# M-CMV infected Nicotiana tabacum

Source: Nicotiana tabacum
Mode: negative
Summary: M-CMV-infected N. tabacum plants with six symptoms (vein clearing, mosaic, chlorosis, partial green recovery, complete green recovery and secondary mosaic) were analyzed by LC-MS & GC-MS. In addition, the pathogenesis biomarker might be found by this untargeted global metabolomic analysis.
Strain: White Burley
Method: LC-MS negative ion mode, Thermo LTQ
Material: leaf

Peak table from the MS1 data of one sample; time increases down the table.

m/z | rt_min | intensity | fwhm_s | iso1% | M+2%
250.3 | 2.99 | 1.8e3 | 2 | - | -
719.5 | 2.99 | 1.0e3 | 4 | - | -
314.7 | 2.99 | 9.7e2 | 8 | - | -
431.3 | 2.99 | 8.5e2 | 10 | - | -
499.2 | 3.00 | 4.9e3 | 2 | 22 | 10
855.1 | 3.00 | 3.4e3 | 2 | - | -
433.4 | 3.00 | 7.6e2 | 4 | - | -
539.2 | 3.00 | 7.3e2 | 2 | - | -
593.3 | 3.00 | 2.3e3 | 3 | 29 | -
554.8 | 3.00 | 2.1e3 | 2 | - | -
366.2 | 3.00 | 1.1e3 | 4 | - | -
267.0 | 3.00 | 9.0e2 | 8 | - | -
458.3 | 3.00 | 8.6e2 | 2 | - | -
331.2 | 3.01 | 5.7e3 | 2 | 21 | 9
411.3 | 3.01 | 2.3e3 | 2 | - | -
893.5 | 3.01 | 1.6e3 | 2 | - | -
417.4 | 3.01 | 1.1e3 | 2 | - | -
203.0 | 3.01 | 8.8e2 | 5 | - | -
541.3 | 3.01 | 8.3e2 | 4 | - | -
247.1 | 3.01 | 7.5e2 | 5 | - | -
734.2 | 3.01 | 7.5e2 | 3 | - | -
559.4 | 3.01 | 7.3e2 | 5 | - | -
329.0 | 3.02 | 3.1e3 | 3 | - | -
250.2 | 3.02 | 2.3e3 | 4 | - | -
352.2 | 3.02 | 1.5e3 | 3 | - | -
887.4 | 3.02 | 1.2e3 | 3 | 84 | -
353.1 | 3.02 | 8.0e2 | 6 | - | -
341.0 | 3.03 | 1.9e3 | 2 | - | -
480.7 | 3.03 | 8.4e2 | 4 | - | -
300.3 | 3.03 | 7.8e2 | 3 | - | -
371.1 | 3.03 | 7.5e2 | 7 | - | -
477.4 | 3.04 | 1.7e3 | 2 | - | -
413.2 | 3.04 | 1.4e3 | 4 | - | -
536.5 | 3.04 | 1.1e3 | 3 | - | -
342.3 | 3.04 | 9.6e2 | 3 | - | -
397.3 | 3.04 | 8.1e2 | 4 | - | -
754.4 | 3.04 | 7.7e2 | 5 | - | -
449.2 | 3.05 | 4.0e3 | 3 | - | -
621.1 | 3.05 | 2.5e3 | 3 | 41 | -
375.2 | 3.05 | 2.3e3 | 3 | 34 | 21
